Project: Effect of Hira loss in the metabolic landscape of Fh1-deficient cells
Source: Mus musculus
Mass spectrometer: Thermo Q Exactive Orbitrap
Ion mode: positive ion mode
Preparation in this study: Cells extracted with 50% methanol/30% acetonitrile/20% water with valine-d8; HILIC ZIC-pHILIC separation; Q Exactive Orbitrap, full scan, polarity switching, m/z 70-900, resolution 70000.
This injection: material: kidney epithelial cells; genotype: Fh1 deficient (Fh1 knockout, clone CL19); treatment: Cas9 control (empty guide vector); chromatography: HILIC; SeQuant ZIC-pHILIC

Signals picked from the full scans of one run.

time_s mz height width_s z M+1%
1022 390.866 2.3e5 8 - -
1022 612.760 2.3e5 7 - -
1022 160.894 2.3e5 6 - -
1023 284.837 7.2e5 7 - -
1023 382.795 4.1e5 9 - -
1023 338.806 3.7e5 8 - -
1023 144.923 2.6e5 6 - -
1023 404.777 2.4e5 8 - -
1023 368.820 2.1e5 7 - -
1023 466.778 2.0e5 6 - -
1024 216.868 2.0e6 8 - -
1024 96.928 8.4e5 12 - -
1024 298.813 8.3e5 8 - -
1024 260.857 7.4e5 8 - -
1024 218.866 4.8e5 8 - -
1024 272.033 4.4e5 23 - -
1024 180.904 4.2e5 10 - -
1024 444.796 3.1e5 8 - -
1024 360.813 2.5e5 7 - -
1024 300.811 2.4e5 7 - -
1024 262.855 2.2e5 7 - -
1024 232.842 2.0e5 7 - -
1025 243.980 1.8e6 17 1 6
1025 166.097 1.8e6 154 - -
1025 129.139 1.3e6 77 1 11
1025 90.091 1.0e6 12 - -
1025 325.177 9.4e5 16 1 18
1025 198.923 9.1e5 19 - -
1025 364.963 7.4e5 16 1 12
1025 196.878 3.1e5 9 - -
1025 138.919 2.8e5 10 - -
1025 276.831 2.5e5 5 - -
1025 422.175 2.4e5 25 - -
1025 158.922 2.2e5 13 - -
1025 231.099 2.0e5 12 - -
1029 421.173 1.2e6 28 - -
1029 288.006 5.6e5 15 - -
1029 368.958 3.2e5 16 - -
1031 112.112 3.9e5 93 - -
1032 83.060 2.0e6 12 - -
1032 104.071 2.0e6 11 - -
1032 232.040 6.6e5 22 - -
1032 81.045 2.0e5 52 - -
1035 90.091 1.2e6 12 - -
1035 139.050 2.4e5 14 - -
1037 124.087 2.0e6 33 - -
1037 125.071 1.2e6 69 - -
1037 130.159 1.9e5 26 - -
1038 144.982 2.3e6 94 - -
1038 139.050 2.6e5 6 - -
1039 83.060 2.3e6 28 - -
1039 158.165 3.7e5 91 - -
1039 178.122 2.8e5 86 - -
1040 461.138 9.7e5 63 - -
1040 91.054 2.2e5 82 - -
1042 189.113 9.1e5 166 - -
1043 157.170 6.2e5 153 - -
1043 247.166 3.8e5 142 - -
1043 231.133 3.6e5 60 - -
1043 209.069 2.2e5 24 - -
1043 274.910 2.2e5 8 - -
1044 139.050 2.8e5 6 - -
1044 158.096 1.9e5 34 - -
1045 213.123 3.1e5 146 - -
1045 277.199 2.1e5 95 - -
1046 89.107 8.6e5 63 - -
1048 234.918 2.3e5 30 - -
1050 139.050 2.5e5 5 - -
1054 99.055 2.3e5 56 - -
1055 212.077 3.3e5 44 - -
1055 130.050 2.4e5 81 - -
1055 141.113 2.3e5 85 - -
1055 226.904 2.2e5 27 - -
1057 164.930 4.2e5 73 - -
1059 139.050 2.4e5 11 - -
1059 168.069 2.3e5 40 - -
1062 212.109 6.1e5 28 - -
1062 125.107 2.6e5 53 - -
1062 291.640 2.4e5 33 - -
1063 261.159 2.0e5 13 - -
1064 297.159 2.0e5 34 - -
1065 198.124 3.3e5 156 - -
1065 139.050 2.7e5 21 - -
1067 406.202 2.5e5 54 - -
1067 462.145 2.5e5 77 - -
1068 184.073 1.3e6 176 1 7
1069 370.233 2.2e5 30 - -
1070 83.060 2.0e6 12 - -
1071 357.252 3.3e5 87 - -
1071 340.122 2.2e5 25 - -
1072 445.665 3.1e5 13 - -
1072 406.690 2.2e5 19 - -
1075 129.139 1.2e6 56 - -
1075 212.081 6.8e5 58 - -
1075 136.022 5.6e5 114 - -
1076 165.113 3.3e5 99 - -
1076 128.082 2.8e5 66 - -
1077 124.087 2.0e6 126 1 9
1077 212.104 1.6e6 177 - -
1077 143.081 1.6e6 65 - -
1077 146.980 1.0e6 136 - -
1077 129.066 4.7e5 151 - -
1077 111.055 4.7e5 146 - -
1077 142.948 3.9e5 130 - -
1077 207.124 3.2e5 127 - -
1077 156.138 2.7e5 98 - -
1077 155.081 2.2e5 12 - -
1077 142.097 2.0e5 50 - -
1080 237.169 2.0e5 8 - -
1081 300.645 3.3e5 22 - -
1081 300.194 2.8e5 72 - -
1081 332.185 2.5e5 82 - -
1081 380.173 2.1e5 41 - -
1081 166.086 2.0e5 13 - -
1082 235.080 1.9e6 160 - -
1082 212.078 4.1e5 12 - -
1087 129.102 2.4e5 22 - -
1088 88.076 2.0e6 25 - -
1088 236.073 1.2e6 163 1 9
1088 126.055 6.9e5 117 - -
1088 550.708 3.0e5 17 - -
1088 136.062 2.8e5 120 - -
1088 156.077 2.4e5 139 - -
1088 122.081 2.1e5 43 - -
1088 254.994 2.0e5 39 - -
1089 74.097 1.9e6 91 1 3
1089 212.078 3.8e5 8 - -
1089 164.067 3.6e5 174 - -
1089 147.076 3.0e5 112 - -
1089 161.092 2.8e5 104 - -
1089 212.115 2.2e5 18 - -
1089 90.055 2.0e5 24 - -
1089 147.162 1.9e5 32 - -
1090 125.071 1.2e6 25 - -
1090 275.103 7.2e5 160 - -
1090 240.142 1.9e5 17 - -
1092 257.152 6.3e5 21 - -
1092 236.081 2.2e5 71 - -
1094 288.225 5.5e5 256 - -
1094 358.050 3.2e5 157 - -
1094 212.127 2.3e5 13 - -
1094 170.081 1.9e5 8 - -
1094 212.117 1.9e5 24 - -
1095 126.103 2.6e5 118 - -
1095 212.072 2.0e5 28 - -
1096 88.076 1.8e6 13 - -
1098 144.065 5.1e5 239 - -
1098 128.082 3.1e5 83 - -
1103 98.983 7.2e5 89 - -
1104 102.128 2.2e6 114 - -
1104 90.091 2.1e6 57 - -
1104 114.091 1.7e6 116 1 8
1104 118.086 1.1e6 170 - -
1104 147.168 1.1e6 65 - -
1104 111.117 1.1e6 168 - -
1104 74.060 7.9e5 164 - -
1104 86.060 7.2e5 76 - -
1104 113.090 4.9e5 124 - -
1104 92.071 4.0e5 112 - -
1104 109.076 3.9e5 131 - -
1104 114.066 3.7e5 141 - -
1104 102.055 3.3e5 13 - -
1104 100.112 3.2e5 43 - -
1104 183.078 3.1e5 110 - -
1104 107.070 2.4e5 33 - -
1104 124.039 2.1e5 21 - -
1104 115.075 2.1e5 5 - -
1104 96.044 1.9e5 7 - -
1105 253.133 4.2e5 19 - -
1107 98.983 3.9e5 5 - -
1109 83.060 1.7e6 6 - -
1109 232.117 2.1e5 14 - -
1111 129.139 8.9e5 56 1 10
1111 482.231 5.3e5 22 1 9
1113 83.060 1.8e6 18 - -
1113 291.640 2.2e5 17 - -
1116 98.983 7.0e5 72 - -
1117 308.091 2.9e5 126 - -
1120 117.066 2.2e5 39 - -
1122 320.243 1.9e5 11 - -
1123 169.097 2.3e5 74 - -
1123 212.060 2.2e5 6 - -
1123 247.226 1.9e5 33 - -
1126 374.062 7.4e5 142 1 15
1126 212.081 6.9e5 45 - -
1126 300.645 2.8e5 44 - -
1127 288.144 2.5e5 30 - -
1127 511.732 2.0e5 11 - -
1128 339.620 7.2e5 61 - -
1128 291.640 2.4e5 17 - -
1129 88.076 1.8e6 5 - -
1129 90.091 1.5e6 28 - -
1129 113.071 8.6e5 172 - -
1129 360.047 3.3e5 115 - -
1130 232.118 2.6e5 19 - -
1130 414.259 2.4e5 22 - -
1130 299.163 2.3e5 38 - -
1130 236.081 2.3e5 65 - -
1130 212.119 2.1e5 19 - -
1131 406.189 5.2e5 72 - -
1131 129.102 2.1e5 6 - -
1134 428.275 4.4e5 115 - -
1134 212.128 2.0e5 8 - -
1134 139.087 1.9e5 37 - -
1135 550.708 2.6e5 26 - -
1135 399.144 2.3e5 39 - -
1135 105.074 2.0e5 24 - -
1137 126.055 6.2e5 8 - -
1137 406.690 2.0e5 40 - -
1139 212.119 1.9e5 12 - -
1140 213.094 1.1e6 12 - -
1140 376.059 2.7e5 58 - -
1140 234.133 2.0e5 45 - -
1141 88.076 1.9e6 20 - -
1141 102.128 1.7e6 39 - -
1141 90.091 1.6e6 32 - -
1141 74.097 1.6e6 33 - -
1141 190.050 2.0e5 45 - -
1141 244.118 1.9e5 86 - -
1141 199.180 1.9e5 17 - -
1142 332.279 2.3e5 43 - -
1143 446.167 9.6e5 130 - -
1143 139.050 2.8e5 70 - -
1144 212.071 2.0e5 35 - -
1147 372.065 7.5e5 145 - -
1148 114.091 1.3e6 76 - -
1148 212.075 2.6e5 31 - -
1149 143.081 1.2e6 86 1 10
1149 98.984 5.2e5 5 - -
1149 187.127 2.8e5 174 - -
1150 144.982 1.7e6 47 - -
1150 672.225 1.9e5 9 - -
1152 123.040 4.7e5 139 - -
1152 168.113 2.3e5 40 - -
1152 285.183 2.2e5 58 - -
1153 657.254 5.8e5 60 - -
1153 658.248 3.8e5 52 - -
1153 137.115 2.8e5 164 - -
1154 242.158 1.9e5 38 - -
1156 432.279 2.1e5 20 - -
1157 447.159 4.6e5 89 - -
1157 243.137 2.9e5 30 - -
1159 246.133 2.2e5 15 - -
1161 237.169 2.0e5 38 - -
1162 271.151 2.0e5 45 - -
1163 323.174 7.1e5 97 - -
1165 142.050 2.1e5 47 - -
1166 144.982 1.7e6 34 - -
1166 270.148 1.4e6 99 - -
1166 143.040 1.0e6 124 - -
1166 212.081 8.6e5 44 - -
1166 139.018 3.3e5 208 - -
1166 127.086 2.8e5 98 - -
1166 212.061 2.6e5 7 - -
1166 139.015 2.0e5 9 - -
1166 212.120 2.0e5 11 - -
1167 265.166 1.9e5 15 - -
1169 656.251 2.2e6 71 - -
1169 315.158 1.3e6 84 - -
1169 427.154 2.5e5 13 - -
1170 257.152 9.1e5 90 - -
1170 405.172 1.9e5 12 - -
1174 183.101 1.9e5 28 - -
1175 215.023 1.9e5 59 - -
1176 212.114 3.1e5 57 - -
1178 425.177 3.5e5 67 - -
1178 236.112 2.6e5 44 - -
1179 110.060 2.2e5 11 - -
1179 72.081 1.9e5 7 - -
1180 212.072 1.9e5 60 - -
1183 382.200 9.8e5 54 - -
1183 344.227 3.2e5 135 - -
1183 357.252 2.0e5 7 - -
1188 380.173 2.0e5 15 - -
1188 212.177 1.9e5 15 - -
1191 88.076 1.9e6 17 - -
1191 102.128 1.5e6 31 - -
1191 90.091 1.3e6 28 - -
1191 193.095 5.8e5 39 - -
1192 212.061 3.0e5 8 - -
1192 212.127 2.5e5 8 - -
1201 280.121 2.5e5 41 - -
1219 143.039 7.7e5 17 - -
1224 102.128 9.4e5 24 - -
1226 212.114 2.3e5 8 - -
1230 382.200 9.6e5 22 - -
1231 656.251 1.4e6 19 - -
1232 323.174 6.4e5 22 - -
1233 114.091 2.2e6 14 - -
1233 74.097 1.6e6 236 1 7
1233 270.148 1.5e6 14 - -
1233 111.117 1.4e6 71 - -
1233 143.040 1.1e6 26 - -
1233 126.055 1.0e6 40 - -
1233 257.152 1.0e6 17 - -
1233 135.101 9.0e5 5 - -
1233 88.112 8.8e5 14 - -
1233 119.040 6.2e5 11 - -
1233 374.062 6.2e5 22 - -
1233 132.102 5.4e5 9 - -
1233 141.066 5.1e5 13 - -
1233 149.071 4.6e5 80 - -
1233 428.275 4.4e5 40 - -
1233 116.070 4.1e5 21 - -
1233 81.017 4.1e5 26 - -
1233 102.091 4.0e5 20 - -
1233 92.071 3.9e5 34 - -
1233 152.128 3.7e5 9 - -
1233 149.117 3.5e5 32 - -
1233 291.639 3.5e5 5 - -
1233 180.159 3.5e5 33 - -
1233 117.091 3.4e5 8 - -
1233 158.165 3.1e5 5 - -
1233 84.044 3.0e5 5 - -
1233 124.039 2.8e5 7 - -
1233 187.096 2.8e5 8 - -
1233 141.113 2.8e5 5 - -
1233 136.087 2.8e5 5 - -
1233 220.182 2.7e5 233 - -
1233 107.070 2.7e5 9 - -
1233 300.645 2.7e5 7 - -
1233 180.087 2.7e5 8 - -
1233 129.102 2.7e5 5 - -
1233 155.107 2.6e5 7 - -
1233 122.096 2.5e5 9 - -
1233 197.017 2.4e5 43 - -
1233 179.128 2.3e5 6 - -
1233 168.123 2.2e5 5 - -
1233 299.162 2.1e5 32 - -
1233 86.096 2.1e5 5 - -
1233 201.112 2.0e5 7 - -
1233 252.188 1.9e5 25 - -
1233 94.065 1.9e5 9 - -
1233 124.076 1.9e5 6 - -
1234 372.065 6.4e5 40 - -
1234 339.620 5.0e5 42 - -
1234 406.188 4.8e5 32 2 33
1234 657.254 4.2e5 17 - -
1234 318.263 2.0e5 11 - -
1236 332.279 2.2e5 12 - -
1236 142.050 2.2e5 27 - -
1237 212.071 2.6e5 31 - -
1237 199.108 2.5e5 61 - -
1237 236.081 2.4e5 15 - -
1237 154.086 2.3e5 15 - -
1238 316.161 2.0e5 13 - -
1239 243.137 2.9e5 44 - -
1239 285.183 2.8e5 9 - -
1239 271.143 2.4e5 17 - -
1239 831.026 1.9e5 13 - -
1240 830.861 3.0e5 5 - -
1241 332.185 2.6e5 17 - -
1241 399.144 2.3e5 15 - -
1243 212.073 3.3e5 8 - -
1243 72.081 2.9e5 32 - -
1243 212.131 2.3e5 8 - -
1244 305.251 1.2e6 261 - -
1244 344.034 9.1e5 300 - -
1245 215.094 1.3e6 65 - -
1245 200.173 6.4e5 66 - -
1245 156.077 2.9e5 15 - -
1245 90.055 2.4e5 29 - -
1245 256.165 2.3e5 21 - -
1245 209.069 2.0e5 24 - -
1246 83.060 2.2e6 35 - -
1246 88.076 2.1e6 9 - -
1246 168.069 4.5e5 32 - -
1246 212.117 2.6e5 54 - -
1246 122.081 2.5e5 84 - -
1246 147.076 2.2e5 19 - -
1247 249.123 2.1e5 26 - -
1247 112.112 2.0e5 39 - -
1249 213.094 1.6e6 31 - -
1249 236.073 1.2e6 62 - -
1249 128.082 4.3e5 57 - -
1249 406.222 3.5e5 9 - -
1249 831.278 2.6e5 8 - -
1249 229.154 2.5e5 8 - -
1249 438.178 1.9e5 9 - -
1250 212.084 2.3e6 59 - -
1250 212.112 4.8e5 51 - -
1250 130.050 2.7e5 25 - -
1251 445.666 1.9e5 14 - -
1252 88.076 1.7e6 7 - -
1252 129.138 6.7e5 48 - -
1252 212.114 4.3e5 19 - -
1252 212.128 3.2e5 6 - -
1252 550.708 2.5e5 9 - -
1252 259.190 2.1e5 22 - -
1253 212.087 1.8e6 54 - -
1253 438.378 2.4e5 11 - -
1253 342.217 2.3e5 24 - -
1254 98.983 7.4e5 280 - -
1254 328.201 3.4e5 25 - -
1254 348.028 3.0e5 59 - -
1256 230.247 2.2e5 13 - -
1256 284.196 2.0e5 20 - -
1257 213.148 2.9e5 22 - -
1257 325.248 2.1e5 7 - -
1258 251.175 3.8e5 47 - -
